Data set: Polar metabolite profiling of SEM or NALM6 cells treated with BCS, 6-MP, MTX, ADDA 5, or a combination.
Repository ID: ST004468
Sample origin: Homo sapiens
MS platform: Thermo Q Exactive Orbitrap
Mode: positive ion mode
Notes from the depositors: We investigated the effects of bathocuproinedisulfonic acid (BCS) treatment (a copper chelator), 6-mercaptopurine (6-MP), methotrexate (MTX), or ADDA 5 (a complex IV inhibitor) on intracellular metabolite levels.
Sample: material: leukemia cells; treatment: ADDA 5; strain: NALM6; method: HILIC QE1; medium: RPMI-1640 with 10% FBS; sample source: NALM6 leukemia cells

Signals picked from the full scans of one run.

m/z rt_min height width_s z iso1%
191.102 6.14 1.1e6 6 - -
125.084 6.14 1.0e6 13 - -
257.076 6.14 9.0e5 16 - -
275.087 6.14 8.6e5 18 1 12
538.003 6.17 2.0e6 16 1 24
378.139 6.17 1.7e6 14 - -
316.066 6.17 1.7e6 19 1 12
217.081 6.17 1.2e6 18 - -
319.064 6.17 1.2e6 21 1 11
690.014 6.17 7.0e5 16 1 32
182.081 6.25 8.5e6 19 1 9
188.101 6.25 1.1e6 18 - -
229.081 6.28 1.1e7 18 1 9
145.099 6.28 4.8e6 18 - -
136.075 6.28 2.9e6 19 1 8
165.054 6.28 2.3e6 19 1 9
247.092 6.28 2.3e6 22 1 10
256.092 6.28 1.3e6 24 1 14
191.105 6.28 1.1e6 16 - -
130.067 6.28 9.1e5 18 - -
156.074 6.28 9.0e5 18 - -
322.076 6.28 7.3e5 24 - -
454.176 6.28 6.6e5 16 - -
174.084 6.30 3.8e6 18 - -
274.103 6.30 8.4e5 16 - -
124.082 6.30 7.5e5 35 - -
263.075 6.33 2.4e7 18 1 11
192.108 6.33 1.6e7 18 - -
245.065 6.33 9.0e6 18 1 10
115.039 6.33 1.6e6 18 - -
164.055 6.33 1.4e6 31 - -
261.060 6.33 9.8e5 18 - -
156.029 6.33 8.7e5 32 - -
285.057 6.36 2.1e6 24 1 9
250.092 6.36 1.6e6 31 1 10
202.071 6.36 1.1e6 32 - -
123.044 6.36 9.2e5 19 - -
162.112 6.38 4.1e6 21 1 8
292.102 6.38 2.6e6 26 1 11
208.045 6.38 1.2e6 40 - -
359.108 6.38 1.2e6 16 1 15
232.081 6.38 1.1e6 76 1 11
190.034 6.38 1.1e6 48 - -
226.180 6.38 7.3e5 82 - -
189.087 6.41 1.5e6 19 1 9
249.108 6.44 8.5e5 16 1 12
261.108 6.44 7.9e5 18 - -
230.027 6.49 5.1e6 24 1 6
144.065 6.49 1.5e6 68 - -
234.097 6.49 7.8e5 45 - -
166.053 6.57 6.7e6 11 1 5
172.067 6.57 2.9e6 14 - -
278.086 6.57 2.1e6 24 1 13
222.097 6.57 9.6e5 47 - -
149.026 6.57 8.8e5 14 - -
124.082 6.57 7.5e5 19 - -
236.014 6.57 7.4e5 21 - -
348.092 6.57 7.4e5 24 1 13
318.079 6.57 6.7e5 23 - -
296.131 6.60 2.2e6 82 - -
253.104 6.60 2.0e6 82 1 14
761.587 6.60 7.4e5 42 1 27
721.506 6.60 7.0e5 40 1 44
123.079 6.65 6.6e5 14 - -
225.048 6.68 1.6e6 16 1 7
279.118 6.68 7.6e5 29 - -
203.066 6.76 3.2e7 21 1 8
122.081 6.76 2.9e7 14 1 4
185.055 6.76 1.6e7 21 1 7
167.045 6.76 7.0e6 21 1 9
137.034 6.76 4.9e6 21 1 8
178.071 6.76 2.6e6 21 1 7
155.045 6.76 1.9e6 24 1 7
104.070 6.76 1.6e6 18 - -
262.092 6.76 8.2e5 60 1 13
89.034 6.76 7.0e5 24 - -
121.039 6.76 6.7e5 18 - -
323.012 6.79 4.1e6 18 1 7
247.057 6.79 1.9e6 16 1 9
192.050 6.79 1.8e6 31 1 7
319.005 6.79 1.7e6 16 1 10
162.076 6.79 1.6e6 61 1 7
252.107 6.79 7.4e5 59 - -
290.086 6.79 7.3e5 27 - -
269.039 6.79 6.8e5 16 - -
125.084 6.92 1.4e6 16 - -
124.082 6.92 9.8e5 11 - -
98.071 7.03 8.5e6 11 1 4
99.079 7.03 1.7e6 11 - -
100.063 7.03 1.2e6 6 - -
124.083 7.03 9.6e5 5 - -
85.039 7.03 6.7e5 10 - -
202.034 7.11 1.3e6 24 1 8
171.112 7.24 8.2e5 77 1 10
165.087 7.27 9.9e5 26 - -
166.071 7.27 9.6e5 45 - -
214.032 7.27 8.6e5 21 - -
194.066 7.29 2.2e6 24 1 6
219.097 7.29 1.1e6 18 - -
208.081 7.29 7.3e5 27 - -
232.042 7.32 1.3e6 23 - -
124.082 7.38 1.3e6 11 - -
132.076 7.40 1.8e7 5 - -
120.065 7.43 1.1e7 8 1 5
102.055 7.43 3.5e6 21 1 4
212.095 7.43 3.4e6 42 1 8
150.076 7.43 2.7e6 21 1 6
412.117 7.43 2.7e6 8 1 18
713.066 7.43 2.5e6 8 - -
74.096 7.43 1.9e6 26 1 5
114.055 7.43 1.2e6 21 - -
147.028 7.43 1.0e6 19 - -
174.039 7.43 9.9e5 26 - -
238.092 7.43 9.7e5 27 - -
74.060 7.43 8.8e5 19 - -
220.081 7.43 7.6e5 27 - -
268.102 7.43 7.0e5 19 - -
310.112 7.43 6.6e5 13 - -
132.065 7.46 4.4e7 8 1 5
441.162 7.46 1.2e7 8 1 20
125.076 7.46 4.8e6 10 - -
715.063 7.46 2.3e6 8 1 6
711.069 7.46 2.1e6 8 1 8
233.076 7.46 1.9e6 18 - -
86.060 7.46 1.7e6 19 - -
83.060 7.46 1.6e6 265 - -
709.072 7.46 1.1e6 8 - -
338.050 7.46 1.1e6 16 - -
90.055 7.46 1.1e6 13 - -
340.047 7.46 9.0e5 18 - -
446.053 7.46 7.5e5 8 - -
111.091 7.46 7.5e5 16 - -
411.120 7.46 6.6e5 8 - -
100.063 7.48 1.6e6 8 - -
124.082 7.54 1.0e6 19 - -
258.109 7.59 2.7e8 13 1 9
132.076 7.59 9.2e7 11 1 0
120.065 7.59 7.8e6 11 - -
133.080 7.59 4.2e6 10 1 12
118.086 7.59 4.0e6 6 - -
184.073 7.59 2.6e6 21 1 6
133.073 7.59 1.1e6 10 - -
319.063 7.59 9.2e5 11 - -
124.999 7.59 8.3e5 11 - -
296.097 7.59 7.0e5 11 - -
446.053 7.59 6.7e5 6 - -
114.066 7.62 1.1e6 26 - -
259.107 7.64 8.8e5 11 - -
258.128 7.64 6.7e5 18 - -
118.086 7.67 4.6e6 18 - -
90.055 7.67 3.2e6 16 - -
280.091 7.67 1.5e6 15 1 11
258.121 7.67 1.2e6 10 - -
94.062 7.67 1.1e6 18 - -
323.094 7.67 1.1e6 18 - -
124.083 7.72 7.0e5 11 - -
123.079 7.75 6.8e5 10 - -
132.076 7.80 1.7e7 8 - -
98.071 7.80 1.2e7 16 - -
170.057 7.83 4.5e6 18 1 4
348.070 7.83 1.8e6 13 1 11
290.086 7.83 7.0e5 21 - -
74.096 7.86 1.2e6 27 - -
104.107 7.89 9.1e6 19 1 5
146.092 7.89 2.4e6 13 - -
280.136 7.89 2.1e6 37 1 18
664.115 7.91 9.6e6 16 1 24
253.104 7.91 1.6e6 39 1 18
136.062 7.91 1.2e6 24 - -
169.058 7.91 1.0e6 11 - -
148.079 7.97 6.6e6 11 - -
147.076 8.05 2.1e8 14 1 6
130.050 8.05 1.4e8 11 1 0
126.022 8.05 2.0e7 13 1 3
84.044 8.05 9.9e6 13 1 4
101.071 8.05 3.1e6 18 1 6
123.055 8.05 2.2e6 23 1 10
148.073 8.05 1.5e6 14 - -
110.027 8.05 7.7e5 21 - -
368.082 8.07 8.3e6 21 1 14
131.053 8.07 7.4e6 11 1 2
171.076 8.07 5.0e6 14 1 10
373.037 8.07 2.3e6 21 - -
249.107 8.07 2.1e6 13 1 11
147.070 8.07 1.7e6 10 - -
147.082 8.07 1.4e6 14 - -
394.078 8.07 8.9e5 16 1 16
130.054 8.07 8.9e5 11 1 18
247.092 8.07 8.7e5 10 - -
219.061 8.07 7.9e5 13 - -
148.004 8.07 7.6e5 14 - -
178.071 8.07 7.2e5 29 - -
333.086 8.13 4.5e6 26 1 10
104.107 8.13 2.9e6 10 - -
147.083 8.13 1.2e6 14 - -
144.982 8.13 9.4e5 24 - -
360.060 8.13 8.7e5 19 - -
130.055 8.13 7.3e5 14 - -
361.056 8.15 3.3e6 19 1 14
383.038 8.15 2.6e6 18 1 16
